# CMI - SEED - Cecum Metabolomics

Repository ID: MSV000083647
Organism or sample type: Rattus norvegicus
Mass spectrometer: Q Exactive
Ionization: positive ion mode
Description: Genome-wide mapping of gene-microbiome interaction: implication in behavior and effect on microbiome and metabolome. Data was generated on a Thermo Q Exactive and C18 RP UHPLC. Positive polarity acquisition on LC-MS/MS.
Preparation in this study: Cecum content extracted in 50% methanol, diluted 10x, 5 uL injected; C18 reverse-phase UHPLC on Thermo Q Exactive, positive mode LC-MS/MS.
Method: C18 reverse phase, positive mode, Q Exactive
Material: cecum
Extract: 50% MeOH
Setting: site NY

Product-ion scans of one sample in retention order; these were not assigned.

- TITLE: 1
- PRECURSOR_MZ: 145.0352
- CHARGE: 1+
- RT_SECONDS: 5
       mz Rel. Int.
===================
  62.9294         6
  84.9597        28
  97.0078         9
 121.9662        23
 122.0192       100

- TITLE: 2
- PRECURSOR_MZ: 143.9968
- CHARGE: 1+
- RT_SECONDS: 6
       mz Rel. Int.
===================
  84.9598       100
  97.0077        11
 102.0135         4
 102.9485         6
 102.9702        15
 120.0235        34
 120.9812         6
 121.9659         8
 122.0192        36

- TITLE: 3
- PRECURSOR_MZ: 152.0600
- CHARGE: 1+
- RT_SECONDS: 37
       mz Rel. Int.
===================
  57.0869         2
  70.9420        20
  70.9581         4
  88.9525         5
 110.0349        11
 111.9682        21
 128.0459         3
 129.9787        10
 134.0600         5
 135.0299         6
 152.0567       100

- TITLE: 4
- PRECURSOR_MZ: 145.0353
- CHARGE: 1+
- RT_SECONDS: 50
       mz Rel. Int.
===================
  84.9598        28
  86.0970         7
  97.0078         7
 121.9657        16
 122.0192       100

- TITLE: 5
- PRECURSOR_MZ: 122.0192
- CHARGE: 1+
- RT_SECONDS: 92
       mz Rel. Int.
===================
  52.0465         1
  60.9869         2
  62.9294         8
  78.9968         5
  84.9598        17
  97.0077        28
  99.0032         3
 102.9701         2
 104.0084         2
 109.9907         2
 116.9662         2
 120.0228         2
 122.0192       100

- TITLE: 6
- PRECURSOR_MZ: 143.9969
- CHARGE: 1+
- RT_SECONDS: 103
       mz Rel. Int.
===================
  84.9598       100
  97.0078        12
 102.9703        17
 120.0236        35
 120.9810         7
 121.9662        10
 122.0193        39

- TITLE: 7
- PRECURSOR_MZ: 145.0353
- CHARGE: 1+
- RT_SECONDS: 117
       mz Rel. Int.
===================
  84.9597        22
  97.0078         8
 121.9663        23
 122.0192       100

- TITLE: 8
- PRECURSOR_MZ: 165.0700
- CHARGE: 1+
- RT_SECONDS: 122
       mz Rel. Int.
===================
  52.7280         5
  53.7723         4
  56.8638         5
  76.2512         5
  81.5719         5
  84.3674         6
  86.8446         5
  87.8201         5
 100.7983         5
 120.0807        85
 122.2675         5
 142.9668       100
 165.0699        41

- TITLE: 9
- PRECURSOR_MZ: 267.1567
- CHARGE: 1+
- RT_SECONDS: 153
       mz Rel. Int.
===================
  62.8993         3
  72.0808         4
  74.0603         3
  84.0811         3
 116.9498         3
 122.1284         3
 189.8005         3
 239.0426         3
 249.1468         4
 267.1562       100

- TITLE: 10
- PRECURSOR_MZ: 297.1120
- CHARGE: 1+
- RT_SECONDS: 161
       mz Rel. Int.
===================
  84.9605         6
  86.0968         9
 121.0661         4
 123.0440        78
 142.1048         5
 145.0653        28
 149.0599        45
 155.8620         4
 159.0820         5
 161.0604        17
 187.0752        56
 227.1073        10
 232.9286        18
 237.0931         7
 251.1076         6
 255.1039         7
 273.7422         5
 279.1013        83
 280.1047         7
 297.1102       100

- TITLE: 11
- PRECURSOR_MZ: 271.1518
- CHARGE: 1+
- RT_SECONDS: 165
       mz Rel. Int.
===================
  72.0812        10
  86.0969        11
 271.1508       100

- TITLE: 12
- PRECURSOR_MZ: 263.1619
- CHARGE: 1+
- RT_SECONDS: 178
       mz Rel. Int.
===================
  70.0654       100
  86.0964         5
  98.9521         4
 120.0809        22
 263.1628        32

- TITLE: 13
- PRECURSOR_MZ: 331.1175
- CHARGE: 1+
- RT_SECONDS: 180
       mz Rel. Int.
===================
  86.0965        28
 123.0437        14
 149.0598       100
 165.0541         9
 203.2487         6
 233.1871         6
 254.8672         8
 295.0948         9
 313.1057        11

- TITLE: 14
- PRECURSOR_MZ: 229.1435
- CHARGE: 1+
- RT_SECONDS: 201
       mz Rel. Int.
===================
  70.0655       100
  86.0967         5

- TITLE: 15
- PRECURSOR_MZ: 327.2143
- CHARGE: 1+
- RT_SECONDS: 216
       mz Rel. Int.
===================
 108.1369         6
 115.9832         6
 136.9422         5
 142.0644         5
 202.0836        13
 218.8134         5
 317.2862         5
 322.9419         5
 327.2123       100

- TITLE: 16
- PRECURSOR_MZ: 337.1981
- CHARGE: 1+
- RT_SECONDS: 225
       mz Rel. Int.
===================
 118.8958         2
 173.1324         2
 337.1978       100

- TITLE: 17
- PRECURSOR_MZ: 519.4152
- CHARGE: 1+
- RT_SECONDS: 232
       mz Rel. Int.
===================
  52.9594         5
  60.9491         7
 296.7233         7
 297.2753         7
 390.8135         8
 448.3424        41
 449.3504         9
 519.4104       100

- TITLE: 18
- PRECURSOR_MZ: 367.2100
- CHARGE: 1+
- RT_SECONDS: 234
       mz Rel. Int.
===================
 141.0924         5
 183.1380         7
 294.0392         6
 300.1805         5
 327.1696        11
 357.2051         5
 367.2082       100

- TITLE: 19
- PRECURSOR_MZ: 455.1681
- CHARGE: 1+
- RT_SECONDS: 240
       mz Rel. Int.
===================
  62.9821         7
  64.9777        17
 142.9386       100
 217.0815        20
 335.2180         6
 337.1740         7
 355.1859        27
 373.1976         5
 437.1552         7
 455.1677        30

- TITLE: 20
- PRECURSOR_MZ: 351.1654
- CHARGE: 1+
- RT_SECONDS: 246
       mz Rel. Int.
===================
 226.0814       100
 227.0841         7
 351.1657        72

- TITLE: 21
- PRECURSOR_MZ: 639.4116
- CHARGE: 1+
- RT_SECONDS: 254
       mz Rel. Int.
===================
 214.1114         5
 232.1213        46
 250.1329        15
 257.1176         7
 275.1285        26
 285.1786         4
 353.2476        13
 371.2579       100
 372.2619         7
 389.2680        18
 396.2544         4
 439.2602        22
 547.6002         4

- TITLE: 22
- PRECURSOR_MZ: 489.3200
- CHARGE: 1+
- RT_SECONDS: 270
       mz Rel. Int.
===================
  60.9579        10
  65.0761        10
  73.0232        10
  80.9479       100
  85.9389        11
 101.8915        14
 157.9372        11
 199.9020        11
 414.2700        15
 466.2531        21
 470.2945        14

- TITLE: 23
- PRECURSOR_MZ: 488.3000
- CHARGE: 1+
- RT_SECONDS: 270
       mz Rel. Int.
===================
  80.9480        13
  82.9720         2
 109.8448         2
 280.0463         2
 350.6724         3
 413.2650         5
 429.2242         3
 447.2415        15
 465.2531        15
 469.4765         2
 470.2913        10
 488.2980       100

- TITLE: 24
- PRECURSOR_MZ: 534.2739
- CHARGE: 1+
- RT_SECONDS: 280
       mz Rel. Int.
===================
  86.8884         5
 132.0828         6
 261.9350         6
 275.8765         6
 429.2319        20
 447.2424        57
 465.2521       100
 466.2559         8
 493.2435        20
 511.2573        11

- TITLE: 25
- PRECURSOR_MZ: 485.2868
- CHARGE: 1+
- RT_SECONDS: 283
       mz Rel. Int.
===================
  81.9969         3
 462.3719         4
 467.2744        27
 468.2899         4
 485.2836       100

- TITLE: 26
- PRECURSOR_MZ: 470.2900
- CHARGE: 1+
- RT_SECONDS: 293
       mz Rel. Int.
===================
 429.2607       100
 430.2636        14

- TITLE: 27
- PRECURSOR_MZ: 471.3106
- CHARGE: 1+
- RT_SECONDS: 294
       mz Rel. Int.
===================
 429.2609       100
 430.2652        63
 431.2728        12
 453.3022         9
 471.3078        71

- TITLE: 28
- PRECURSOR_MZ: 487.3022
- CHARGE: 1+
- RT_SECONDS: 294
       mz Rel. Int.
===================
  51.9956         5
  79.0747         6
  80.9480        33
  92.8615         7
 250.7784         8
 264.2317         8
 331.1617         8
 346.0279         8
 355.3293         7
 358.8737         7
 445.2285        12
 463.2361        41
 464.2409        53
 487.2970       100

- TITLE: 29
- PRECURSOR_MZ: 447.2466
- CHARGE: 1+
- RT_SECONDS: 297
       mz Rel. Int.
===================
 122.0107         7
 170.0391         8
 230.2481         8
 411.2214        37
 429.2274        12
 447.2423       100

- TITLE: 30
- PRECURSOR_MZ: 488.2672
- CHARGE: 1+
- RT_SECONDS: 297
       mz Rel. Int.
===================
  80.9480       100
 411.2199         5
 429.2333         7
 447.2419        44
 453.2592        16
 465.2527        68

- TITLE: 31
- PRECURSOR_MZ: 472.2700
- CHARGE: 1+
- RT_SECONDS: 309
       mz Rel. Int.
===================
  73.9580         4
  80.9481        45
  81.0702         7
  84.0647         6
  91.9257         5
 106.0478         5
 271.2607         6
 346.1847         9
 372.1151         6
 413.2324         9
 431.2466        88
 432.2505        10
 449.2563       100
 450.2614        21

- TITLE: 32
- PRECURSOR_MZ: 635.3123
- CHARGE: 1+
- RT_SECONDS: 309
       mz Rel. Int.
===================
 180.1024         4
 224.0595        18
 254.0717         5
 331.1343        15
 349.1432       100
 350.1476         5
 367.1540        20
 456.2188        11
 510.2245        11

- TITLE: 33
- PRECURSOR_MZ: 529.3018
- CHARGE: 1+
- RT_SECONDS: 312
       mz Rel. Int.
===================
 180.1017        70
 203.0816         5
 303.1701        25
 334.1389        20
 404.2177       100
 405.2215         5

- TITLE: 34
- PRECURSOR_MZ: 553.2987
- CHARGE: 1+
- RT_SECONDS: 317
       mz Rel. Int.
===================
 148.0731        32
 202.0835       100
 327.1672        27

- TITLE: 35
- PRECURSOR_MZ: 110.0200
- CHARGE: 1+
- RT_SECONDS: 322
       mz Rel. Int.
===================
  67.0546        16
  77.9988        11
  81.0700         5
  87.0041       100
  96.0093        10

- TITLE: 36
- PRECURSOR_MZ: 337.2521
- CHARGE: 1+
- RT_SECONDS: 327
       mz Rel. Int.
===================
  69.0701         4
  81.0700         5
  95.0856         8
 107.0855         6
 119.0857         4
 121.1004         4
 144.8930         4
 145.1013         9
 199.1486         7
 209.1329        20
 211.1490         8
 223.1501         5
 227.1420        16
 229.1581         5
 237.1642         8
 255.1742        24
 309.2572        22
 319.2419        27
 320.2458         4
 337.2551       100

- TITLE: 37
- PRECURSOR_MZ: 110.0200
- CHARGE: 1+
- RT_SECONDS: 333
       mz Rel. Int.
===================
  67.0546         5
  77.9989        12
  87.0041       100
  96.0093         9

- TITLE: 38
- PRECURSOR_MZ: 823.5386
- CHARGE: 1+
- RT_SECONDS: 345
       mz Rel. Int.
===================
 395.2275         4
 413.2354        37
 431.2459        64
 449.2572       100
 450.2603         6
 467.2679        15

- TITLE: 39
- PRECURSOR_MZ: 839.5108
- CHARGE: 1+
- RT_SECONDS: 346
       mz Rel. Int.
===================
 104.9942         5
 256.9664         5
 357.9143         5
 409.1824        11
 411.1973       100
 412.2007         7
 429.2090        77
 447.2123         6

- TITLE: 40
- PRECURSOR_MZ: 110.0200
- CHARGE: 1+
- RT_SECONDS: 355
       mz Rel. Int.
===================
  67.0546         5
  77.9990        14
  87.0041       100
  96.0093        12

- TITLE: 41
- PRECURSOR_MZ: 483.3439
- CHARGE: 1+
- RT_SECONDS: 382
       mz Rel. Int.
===================
 104.1071        24
 113.8463         7
 167.9789         7
 245.1957         7
 483.3448       100

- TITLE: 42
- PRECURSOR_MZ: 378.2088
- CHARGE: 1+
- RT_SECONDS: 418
       mz Rel. Int.
===================
 333.1520         9
 335.1665        41
 337.1821       100
 338.1854        10
 355.1931        47

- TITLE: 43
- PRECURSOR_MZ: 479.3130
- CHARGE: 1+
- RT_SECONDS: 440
       mz Rel. Int.
===================
  65.9799         3
  79.9930         2
 112.0788         2
 158.0235         3
 231.7340         3
 258.7772         3
 327.1922        15
 395.2568        11
 479.3120       100

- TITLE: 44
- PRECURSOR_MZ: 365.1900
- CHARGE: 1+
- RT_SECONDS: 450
       mz Rel. Int.
===================
  67.9774         4
 167.1793         4
 193.0349         6
 279.1034        11
 281.1194        25
 283.1354        19
 296.9747         4
 299.1300        19
 301.1452       100
 302.1497         7
 319.1570        67

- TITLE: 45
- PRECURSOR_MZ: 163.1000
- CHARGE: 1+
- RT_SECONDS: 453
       mz Rel. Int.
===================
  72.9374        27
  90.9477        11
 100.0242        10
 105.0338        17
 113.9637        88
 122.0712         4
 123.0794         4
 131.9742        35
 163.0976       100

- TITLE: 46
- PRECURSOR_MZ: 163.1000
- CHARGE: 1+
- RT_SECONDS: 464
       mz Rel. Int.
===================
  72.9375        27
  90.9476        14
 105.0336         4
 107.0853         6
 113.9637        87
 122.0715         5
 123.0792         4
 131.9742        39
 163.0979       100

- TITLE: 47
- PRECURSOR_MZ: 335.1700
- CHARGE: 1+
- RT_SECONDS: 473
       mz Rel. Int.
===================
  55.9348         4
  70.9582         3
  72.9374         3
  76.0482         2
  82.9296         2
  90.9478         5
 116.9762         2
 192.9949         2
 201.0365         3
 215.0515         2
 255.0658         3
 261.0883         2
 279.0815         3
 281.0978         3
 283.1148         4
 331.1355        13
 333.1507        37
 335.1662       100

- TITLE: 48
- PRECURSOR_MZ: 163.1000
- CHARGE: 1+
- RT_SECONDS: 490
       mz Rel. Int.
===================
  72.9374        28
  90.9476         4
 107.0857         4
 113.9636        85
 122.0709         9
 123.0790         4
 131.9743        26
 140.9721         4
 163.0976       100

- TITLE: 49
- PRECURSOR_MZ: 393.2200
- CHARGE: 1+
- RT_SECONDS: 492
       mz Rel. Int.
===================
 307.1351        19
 309.1512        24
 311.1652        25
 327.1633        10
 329.1771       100
 330.1820        11
 347.1877        43

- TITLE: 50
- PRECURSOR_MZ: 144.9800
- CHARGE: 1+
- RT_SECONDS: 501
       mz Rel. Int.
===================
  62.9295        19
 103.9556        13
 121.9661       100
 144.9820         5

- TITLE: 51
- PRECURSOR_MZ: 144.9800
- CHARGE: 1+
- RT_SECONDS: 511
       mz Rel. Int.
===================
  62.9295        19
 103.9556        12
 121.9662       100
 144.9821         5
